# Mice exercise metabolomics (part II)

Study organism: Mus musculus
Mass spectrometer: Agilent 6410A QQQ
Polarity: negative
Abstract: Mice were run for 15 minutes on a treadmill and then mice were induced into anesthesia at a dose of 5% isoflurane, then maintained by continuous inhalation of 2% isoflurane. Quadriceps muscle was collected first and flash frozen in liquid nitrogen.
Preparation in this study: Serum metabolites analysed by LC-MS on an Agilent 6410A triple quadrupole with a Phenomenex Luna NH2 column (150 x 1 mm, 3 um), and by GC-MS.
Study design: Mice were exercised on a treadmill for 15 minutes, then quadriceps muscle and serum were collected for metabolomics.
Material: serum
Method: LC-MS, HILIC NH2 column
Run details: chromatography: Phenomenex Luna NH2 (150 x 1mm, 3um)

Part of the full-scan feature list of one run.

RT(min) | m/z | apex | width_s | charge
18.27 | 133.018 | 2.3e3 | 9 | -
18.27 | 289.913 | 1.4e3 | 46 | -
18.27 | 259.820 | 1.1e3 | 48 | -
18.29 | 195.817 | 2.3e3 | 4 | -
18.29 | 501.263 | 9.4e2 | 9 | -
18.29 | 637.350 | 8.5e2 | 21 | -
18.31 | 157.129 | 1.5e3 | 4 | -
18.32 | 488.292 | 1.0e3 | 9 | -
18.34 | 558.067 | 9.0e2 | 35 | -
18.34 | 444.245 | 8.0e2 | 24 | -
18.37 | 257.824 | 2.5e3 | 25 | -
18.37 | 160.845 | 2.1e3 | 15 | -
18.37 | 573.027 | 1.8e3 | 5 | -
18.37 | 456.972 | 1.7e3 | 6 | -
18.37 | 312.972 | 1.6e3 | 8 | -
18.37 | 430.973 | 1.4e3 | 6 | -
18.37 | 394.954 | 1.3e3 | 6 | -
18.37 | 195.049 | 1.1e3 | 7 | -
18.37 | 229.017 | 8.6e2 | 6 | -
18.37 | 354.963 | 8.2e2 | 9 | -
18.37 | 474.844 | 8.2e2 | 35 | -
18.37 | 508.949 | 7.7e2 | 4 | -
18.39 | 257.012 | 1.6e3 | 9 | -
18.39 | 134.898 | 1.5e3 | 17 | -
18.39 | 272.887 | 1.4e3 | 31 | -
18.39 | 378.993 | 9.9e2 | 9 | -
18.39 | 96.974 | 9.1e2 | 9 | -
18.41 | 209.936 | 2.3e3 | 8 | -
18.41 | 245.010 | 2.2e3 | 7 | -
18.41 | 219.850 | 1.9e3 | 16 | -
18.41 | 199.003 | 1.1e3 | 9 | -
18.41 | 270.941 | 7.7e2 | 6 | -
18.42 | 303.015 | 1.8e3 | 7 | -
18.42 | 396.868 | 1.5e3 | 11 | -
18.42 | 339.035 | 9.0e2 | 9 | -
18.42 | 164.840 | 8.3e2 | 17 | -
18.44 | 195.813 | 2.5e3 | 8 | -
18.44 | 211.932 | 1.0e3 | 8 | -
18.46 | 310.907 | 1.8e3 | 7 | -
18.46 | 489.279 | 1.7e3 | 9 | -
18.46 | 268.904 | 9.1e2 | 9 | -
18.46 | 156.949 | 8.1e2 | 16 | -
18.46 | 352.863 | 8.0e2 | 28 | -
18.47 | 330.923 | 1.8e3 | 14 | 1
18.47 | 173.962 | 1.6e3 | 39 | -
18.51 | 259.925 | 9.9e2 | 44 | -
18.52 | 176.049 | 1.4e3 | 35 | -
18.52 | 199.008 | 1.1e3 | 12 | -
18.52 | 215.000 | 8.9e2 | 12 | -
18.54 | 362.058 | 1.1e3 | 11 | -
18.56 | 73.035 | 1.2e3 | 11 | -
18.57 | 129.095 | 1.0e3 | 19 | -
18.57 | 174.059 | 9.4e2 | 14 | -
18.57 | 846.045 | 7.9e2 | 7 | -
18.59 | 296.998 | 2.4e3 | 6 | -
18.59 | 642.005 | 2.0e3 | 10 | 1
18.59 | 213.006 | 1.5e3 | 9 | -
18.59 | 450.952 | 1.4e3 | 18 | -
18.59 | 424.100 | 1.1e3 | 7 | -
18.59 | 822.019 | 1.1e3 | 11 | -
18.59 | 408.014 | 1.1e3 | 10 | -
18.61 | 425.098 | 2.6e3 | 12 | -
18.61 | 820.049 | 2.2e3 | 9 | 1
18.61 | 753.061 | 1.7e3 | 7 | 2
18.61 | 780.025 | 1.7e3 | 10 | -
18.62 | 411.082 | 1.7e3 | 17 | -
18.62 | 802.037 | 1.5e3 | 10 | 1
18.62 | 208.074 | 1.1e3 | 70 | -
18.62 | 192.152 | 8.1e2 | 5 | -
18.62 | 177.042 | 8.0e2 | 19 | -
18.64 | 705.993 | 8.0e2 | 114 | -
18.66 | 283.268 | 2.2e3 | 46 | -
18.67 | 152.049 | 1.4e3 | 6 | -
18.67 | 880.025 | 8.2e2 | 14 | -
18.69 | 134.041 | 2.4e3 | 6 | -
18.69 | 248.976 | 2.2e3 | 12 | -
18.69 | 199.046 | 1.9e3 | 8 | -
18.69 | 179.033 | 1.8e3 | 10 | -
18.69 | 416.104 | 1.3e3 | 8 | -
18.69 | 285.102 | 1.2e3 | 13 | -
18.69 | 90.022 | 1.0e3 | 7 | -
18.71 | 196.042 | 2.5e3 | 8 | -
18.71 | 299.823 | 9.7e2 | 6 | -
18.71 | 430.121 | 8.4e2 | 7 | -
18.72 | 928.066 | 1.1e3 | 7 | -
18.72 | 89.045 | 8.6e2 | 7 | -
18.72 | 448.031 | 8.0e2 | 12 | -
18.74 | 456.971 | 2.1e3 | 8 | 1
18.74 | 221.847 | 1.3e3 | 26 | -
18.76 | 444.918 | 1.8e3 | 5 | -
18.76 | 304.923 | 1.6e3 | 5 | -
18.76 | 96.973 | 1.5e3 | 7 | -
18.76 | 143.111 | 1.3e3 | 74 | -
18.76 | 365.942 | 1.0e3 | 7 | -
18.76 | 260.925 | 8.0e2 | 8 | -
18.77 | 119.035 | 2.4e3 | 155 | -
18.77 | 392.962 | 1.0e3 | 5 | -
18.79 | 261.062 | 1.1e3 | 8 | -
18.79 | 325.024 | 9.6e2 | 7 | -
18.81 | 195.813 | 2.2e3 | 46 | -
18.81 | 160.846 | 1.9e3 | 11 | -
18.81 | 330.924 | 1.7e3 | 11 | -
18.81 | 134.897 | 1.5e3 | 33 | -
18.82 | 489.281 | 1.8e3 | 95 | -
18.82 | 311.910 | 1.0e3 | 14 | -
18.82 | 259.822 | 9.1e2 | 13 | -
18.82 | 313.914 | 8.2e2 | 11 | -
18.82 | 289.915 | 7.9e2 | 8 | -
18.84 | 325.020 | 9.1e2 | 13 | -
18.86 | 292.894 | 1.8e3 | 11 | -
18.86 | 157.128 | 1.7e3 | 14 | -
18.86 | 171.141 | 1.0e3 | 53 | -
18.86 | 488.284 | 9.2e2 | 15 | -
18.86 | 335.903 | 9.0e2 | 13 | -
18.87 | 289.910 | 8.3e2 | 12 | -
18.89 | 396.866 | 1.4e3 | 15 | -
18.89 | 133.015 | 8.0e2 | 10 | -
18.91 | 166.978 | 2.4e3 | 9 | -
18.91 | 418.919 | 2.3e3 | 7 | 1
18.91 | 285.102 | 1.2e3 | 33 | -
18.91 | 242.948 | 8.7e2 | 7 | -
18.91 | 373.972 | 7.9e2 | 8 | -
18.91 | 496.899 | 7.9e2 | 5 | -
18.92 | 370.986 | 1.2e3 | 9 | -
18.92 | 285.106 | 1.2e3 | 15 | -
18.94 | 176.046 | 1.8e3 | 8 | -
18.94 | 214.919 | 1.4e3 | 12 | -
18.94 | 185.112 | 1.1e3 | 10 | -
18.94 | 449.297 | 8.6e2 | 14 | -
18.96 | 378.007 | 7.9e2 | 8 | -
18.99 | 503.276 | 1.7e3 | 10 | -
18.99 | 477.267 | 1.1e3 | 125 | -
18.99 | 221.842 | 9.6e2 | 11 | -
19.01 | 292.897 | 2.6e3 | 16 | -
19.01 | 275.020 | 2.2e3 | 16 | -
19.01 | 209.939 | 2.2e3 | 18 | -
19.01 | 287.915 | 2.0e3 | 32 | -
19.01 | 171.142 | 1.0e3 | 7 | -
19.01 | 155.950 | 1.0e3 | 39 | -
19.01 | 256.243 | 9.0e2 | 7 | -
19.01 | 276.936 | 8.5e2 | 23 | -
19.01 | 186.983 | 8.0e2 | 5 | -
19.02 | 299.820 | 1.3e3 | 25 | -
19.02 | 1040.041 | 1.1e3 | 66 | -
19.02 | 417.083 | 8.0e2 | 15 | -
19.04 | 310.907 | 2.0e3 | 25 | -
19.04 | 396.870 | 1.9e3 | 11 | -
19.04 | 173.962 | 1.8e3 | 25 | -
19.04 | 461.273 | 1.5e3 | 90 | -
19.04 | 299.826 | 1.1e3 | 12 | -
19.06 | 160.844 | 2.1e3 | 22 | -
19.06 | 335.905 | 1.2e3 | 33 | -
19.06 | 444.243 | 1.0e3 | 24 | -
19.06 | 259.820 | 7.7e2 | 6 | -
19.07 | 366.890 | 1.9e3 | 12 | -
19.07 | 325.022 | 1.5e3 | 14 | -
19.07 | 261.058 | 1.2e3 | 10 | -
19.07 | 193.050 | 1.0e3 | 5 | -
19.07 | 501.267 | 1.0e3 | 80 | -
19.07 | 442.869 | 8.3e2 | 9 | -
19.09 | 310.903 | 2.0e3 | 11 | -
19.09 | 311.915 | 1.3e3 | 22 | -
19.09 | 337.901 | 1.3e3 | 30 | -
19.11 | 257.822 | 2.3e3 | 38 | -
19.11 | 248.976 | 2.1e3 | 78 | -
19.11 | 297.827 | 1.6e3 | 12 | -
19.11 | 209.069 | 9.6e2 | 29 | -
19.11 | 268.903 | 9.2e2 | 14 | -
19.11 | 488.282 | 9.0e2 | 7 | -
19.11 | 339.037 | 8.1e2 | 27 | -
19.12 | 289.909 | 1.3e3 | 4 | -
19.12 | 635.360 | 1.2e3 | 74 | -
19.12 | 272.884 | 1.0e3 | 20 | -
19.14 | 311.908 | 1.0e3 | 18 | -
19.14 | 111.009 | 9.1e2 | 9 | -
19.14 | 192.066 | 8.3e2 | 10 | -
19.14 | 250.983 | 8.3e2 | 12 | -
19.14 | 276.931 | 7.6e2 | 11 | -
19.16 | 176.049 | 1.5e3 | 26 | -
19.16 | 115.080 | 1.1e3 | 108 | -
19.16 | 195.036 | 1.0e3 | 17 | -
19.16 | 256.239 | 7.6e2 | 13 | -
19.21 | 198.957 | 1.0e3 | 49 | -
19.22 | 418.923 | 1.2e3 | 9 | 1
19.24 | 394.927 | 1.7e3 | 6 | -
19.24 | 496.897 | 8.8e2 | 6 | -
19.24 | 348.932 | 7.9e2 | 8 | -
19.24 | 395.927 | 7.8e2 | 4 | -
19.26 | 478.888 | 2.1e3 | 9 | 1
19.26 | 382.903 | 1.7e3 | 7 | -
19.26 | 361.039 | 1.6e3 | 8 | -
19.26 | 376.917 | 1.5e3 | 5 | -
19.26 | 375.053 | 1.2e3 | 8 | -
19.26 | 460.875 | 1.1e3 | 9 | -
19.26 | 188.964 | 8.7e2 | 6 | -
19.26 | 228.945 | 7.7e2 | 6 | -
19.27 | 418.919 | 1.6e3 | 9 | 1
19.27 | 193.055 | 1.1e3 | 33 | -
19.27 | 270.945 | 9.6e2 | 16 | -
19.27 | 426.910 | 7.9e2 | 6 | -
19.31 | 259.927 | 9.9e2 | 32 | -
19.32 | 503.279 | 1.9e3 | 100 | -
19.32 | 339.038 | 8.5e2 | 5 | -
19.34 | 209.938 | 2.3e3 | 14 | -
19.34 | 366.892 | 1.3e3 | 5 | -
19.34 | 221.847 | 1.0e3 | 9 | -
19.36 | 488.291 | 9.6e2 | 17 | -
19.39 | 192.028 | 1.8e3 | 13 | -
19.42 | 257.930 | 1.4e3 | 18 | -
19.42 | 195.813 | 1.1e3 | 6 | -
19.44 | 346.059 | 2.3e3 | 9 | -
19.44 | 485.984 | 1.5e3 | 9 | -
19.44 | 505.981 | 1.2e3 | 6 | -
19.44 | 875.031 | 1.2e3 | 6 | -
19.44 | 340.943 | 8.0e2 | 6 | -
19.44 | 530.000 | 7.8e2 | 10 | -
19.44 | 177.045 | 7.7e2 | 26 | -
19.46 | 184.991 | 2.6e3 | 13 | -
19.46 | 581.979 | 2.4e3 | 6 | -
19.46 | 294.996 | 2.1e3 | 13 | -
19.46 | 408.013 | 2.0e3 | 7 | -
19.46 | 158.928 | 1.7e3 | 6 | -
19.46 | 143.112 | 1.3e3 | 35 | -
19.46 | 378.995 | 1.1e3 | 9 | -
19.46 | 444.245 | 9.0e2 | 84 | -
19.47 | 463.982 | 1.2e3 | 9 | -
19.49 | 256.239 | 9.4e2 | 47 | -
19.49 | 449.297 | 8.4e2 | 9 | -
19.49 | 352.860 | 8.2e2 | 36 | -
19.52 | 157.126 | 2.1e3 | 60 | -
19.52 | 174.960 | 1.7e3 | 14 | -
19.52 | 212.936 | 8.1e2 | 9 | -
19.56 | 197.811 | 2.6e3 | 20 | -
19.56 | 199.809 | 1.6e3 | 28 | -
19.56 | 259.821 | 9.0e2 | 8 | -
19.57 | 314.913 | 1.5e3 | 9 | -
19.59 | 173.961 | 2.1e3 | 21 | -
19.59 | 214.917 | 1.9e3 | 24 | -
19.59 | 162.842 | 1.8e3 | 37 | -
19.61 | 209.073 | 9.4e2 | 22 | -
19.61 | 221.846 | 9.3e2 | 10 | -
19.62 | 174.957 | 1.9e3 | 6 | -
19.62 | 166.978 | 9.8e2 | 11 | -
19.62 | 444.242 | 8.3e2 | 18 | -
19.62 | 259.817 | 8.1e2 | 10 | -
19.64 | 331.919 | 7.8e2 | 14 | -
19.66 | 249.041 | 2.2e3 | 46 | -
19.67 | 366.891 | 1.9e3 | 42 | -
19.67 | 299.823 | 1.6e3 | 35 | -
19.67 | 211.933 | 9.6e2 | 6 | -
19.67 | 199.173 | 8.2e2 | 29 | -
19.69 | 255.826 | 2.4e3 | 29 | -
19.69 | 259.924 | 1.2e3 | 24 | -
19.69 | 195.037 | 9.1e2 | 16 | -
19.69 | 212.932 | 8.8e2 | 21 | -
19.71 | 214.919 | 2.2e3 | 11 | -
19.71 | 195.816 | 2.0e3 | 11 | -
19.71 | 174.960 | 1.9e3 | 20 | -
19.71 | 365.894 | 9.6e2 | 33 | -
19.72 | 196.907 | 1.7e3 | 37 | -
19.72 | 274.885 | 1.1e3 | 40 | -
19.72 | 156.949 | 1.0e3 | 27 | -
19.72 | 209.067 | 9.8e2 | 15 | -
19.72 | 221.848 | 9.7e2 | 8 | -
19.72 | 515.289 | 8.1e2 | 6 | -
19.74 | 290.912 | 9.8e2 | 23 | -
19.74 | 116.966 | 8.0e2 | 44 | -
19.74 | 256.242 | 7.9e2 | 9 | -
19.76 | 310.906 | 2.4e3 | 54 | -
19.76 | 325.023 | 1.5e3 | 45 | -
19.76 | 477.262 | 1.2e3 | 14 | -
19.76 | 155.950 | 1.1e3 | 28 | -
19.77 | 297.826 | 1.9e3 | 22 | -
19.77 | 261.061 | 1.5e3 | 17 | -
19.77 | 338.900 | 1.0e3 | 52 | -
19.79 | 283.268 | 2.2e3 | 89 | -
19.79 | 257.926 | 1.6e3 | 26 | -
19.79 | 311.911 | 1.4e3 | 35 | -
19.79 | 397.542 | 7.9e2 | 7 | -
19.81 | 221.845 | 1.2e3 | 26 | -
19.81 | 268.906 | 9.9e2 | 28 | -
19.82 | 314.909 | 1.9e3 | 40 | -
19.82 | 289.913 | 1.4e3 | 32 | -
19.82 | 259.821 | 1.1e3 | 4 | -
19.82 | 208.073 | 1.0e3 | 11 | -
19.82 | 248.049 | 9.5e2 | 25 | -
19.82 | 339.035 | 9.2e2 | 15 | -
19.82 | 293.894 | 7.7e2 | 68 | -
19.84 | 330.922 | 2.5e3 | 75 | -
19.84 | 257.821 | 2.1e3 | 16 | -
19.84 | 285.101 | 1.4e3 | 11 | -
19.84 | 290.909 | 1.0e3 | 16 | -
19.84 | 333.804 | 9.3e2 | 14 | -
19.84 | 192.072 | 7.9e2 | 21 | -
19.86 | 257.824 | 2.4e3 | 30 | -
19.87 | 197.810 | 2.3e3 | 12 | -
19.87 | 257.930 | 1.5e3 | 19 | -
19.87 | 313.911 | 1.1e3 | 44 | -
19.91 | 272.887 | 1.3e3 | 45 | -
19.91 | 488.284 | 1.2e3 | 77 | -
19.91 | 171.142 | 1.0e3 | 105 | -
19.91 | 259.819 | 9.7e2 | 14 | -
19.91 | 195.038 | 8.0e2 | 11 | -
19.92 | 173.961 | 2.5e3 | 29 | -
19.92 | 209.070 | 8.0e2 | 16 | -
19.92 | 260.921 | 7.8e2 | 11 | -
19.94 | 501.269 | 1.1e3 | 33 | 1
19.96 | 194.909 | 2.1e3 | 17 | -
19.96 | 166.976 | 1.1e3 | 14 | -
19.96 | 743.060 | 8.0e2 | 9 | -
19.97 | 398.960 | 1.5e3 | 8 | -
19.97 | 184.988 | 1.3e3 | 11 | -
19.97 | 366.994 | 1.0e3 | 10 | -
20.01 | 195.813 | 2.1e3 | 28 | -
20.01 | 160.845 | 2.0e3 | 34 | -
20.01 | 248.045 | 8.3e2 | 17 | -
20.02 | 274.881 | 7.6e2 | 8 | -
20.04 | 194.913 | 1.7e3 | 24 | -
20.04 | 335.906 | 1.6e3 | 59 | -
20.04 | 199.810 | 1.1e3 | 14 | -
20.04 | 335.798 | 8.8e2 | 5 | -
20.04 | 290.913 | 8.8e2 | 9 | -
20.04 | 115.082 | 8.6e2 | 10 | -
20.06 | 255.824 | 1.8e3 | 19 | -
20.06 | 134.897 | 8.5e2 | 9 | -
20.06 | 156.950 | 7.8e2 | 4 | -
20.07 | 850.132 | 2.6e3 | 10 | 1
20.07 | 195.817 | 1.8e3 | 10 | -
20.07 | 268.906 | 8.7e2 | 12 | -
20.09 | 287.917 | 2.3e3 | 4 | -
20.09 | 424.565 | 9.1e2 | 12 | -
20.09 | 195.036 | 8.6e2 | 14 | -
20.11 | 289.915 | 1.3e3 | 9 | -
20.11 | 134.901 | 1.2e3 | 11 | -
20.11 | 299.827 | 1.1e3 | 7 | -
20.11 | 488.290 | 9.8e2 | 9 | -
20.11 | 275.026 | 8.1e2 | 6 | -
20.12 | 332.920 | 1.4e3 | 47 | -
20.12 | 259.926 | 1.2e3 | 19 | -
20.12 | 143.109 | 1.2e3 | 18 | -
20.14 | 193.058 | 9.0e2 | 15 | -
20.16 | 314.914 | 1.6e3 | 9 | -
20.17 | 248.050 | 8.4e2 | 43 | -
20.17 | 294.999 | 7.7e2 | 11 | -
20.19 | 461.270 | 9.9e2 | 8 | -
20.21 | 396.868 | 2.5e3 | 87 | -
20.21 | 157.129 | 1.7e3 | 44 | -
20.21 | 501.982 | 1.2e3 | 9 | -
20.21 | 340.941 | 1.0e3 | 9 | -
20.22 | 499.975 | 1.9e3 | 12 | -
20.22 | 322.933 | 1.3e3 | 9 | -
20.22 | 370.872 | 1.0e3 | 80 | -
20.24 | 499.979 | 2.1e3 | 9 | -
20.24 | 597.974 | 1.8e3 | 8 | -
20.24 | 362.057 | 1.7e3 | 6 | -
20.24 | 885.040 | 1.7e3 | 7 | 1
20.24 | 408.023 | 1.1e3 | 8 | -
20.24 | 541.994 | 1.1e3 | 7 | -
20.24 | 399.103 | 1.0e3 | 9 | -
20.24 | 453.540 | 1.0e3 | 6 | -
20.24 | 424.013 | 9.7e2 | 12 | -
20.24 | 414.878 | 9.3e2 | 46 | -
20.24 | 344.039 | 8.5e2 | 8 | -
20.26 | 511.519 | 2.5e3 | 7 | 2
20.26 | 928.050 | 2.4e3 | 6 | -
20.26 | 846.071 | 2.4e3 | 9 | 1
20.26 | 910.040 | 2.0e3 | 6 | 1
20.26 | 673.065 | 1.5e3 | 9 | 1
20.26 | 890.067 | 1.4e3 | 10 | 1
20.26 | 529.529 | 1.3e3 | 8 | -
20.26 | 332.021 | 1.1e3 | 9 | -
20.26 | 550.503 | 9.8e2 | 8 | -
20.26 | 381.093 | 9.7e2 | 9 | -
20.26 | 352.861 | 9.3e2 | 28 | -
20.26 | 254.701 | 7.8e2 | 9 | -
20.27 | 728.152 | 2.0e3 | 8 | 1
20.27 | 158.930 | 1.7e3 | 12 | -
20.27 | 461.058 | 1.2e3 | 7 | -
20.27 | 407.550 | 1.2e3 | 10 | -
20.27 | 520.525 | 1.1e3 | 8 | -
20.27 | 502.522 | 9.6e2 | 8 | -
20.27 | 272.955 | 9.5e2 | 11 | -
20.27 | 115.080 | 9.4e2 | 41 | -
20.29 | 272.886 | 1.6e3 | 17 | -
20.29 | 387.537 | 1.4e3 | 8 | 2
20.29 | 336.033 | 1.1e3 | 12 | -
20.31 | 474.845 | 2.6e3 | 18 | 1
20.31 | 274.886 | 9.6e2 | 31 | -
20.31 | 121.031 | 7.8e2 | 11 | -
20.32 | 534.812 | 1.1e3 | 16 | -
20.32 | 197.041 | 9.6e2 | 11 | -
20.34 | 256.243 | 9.3e2 | 20 | -
20.34 | 275.025 | 8.3e2 | 9 | -
20.37 | 292.893 | 2.3e3 | 9 | -
20.37 | 758.060 | 1.7e3 | 9 | 1
20.37 | 398.863 | 7.9e2 | 13 | -
20.37 | 294.998 | 7.8e2 | 11 | -
20.39 | 249.043 | 2.1e3 | 28 | -
20.39 | 193.062 | 9.3e2 | 6 | -
20.42 | 214.918 | 1.9e3 | 33 | -
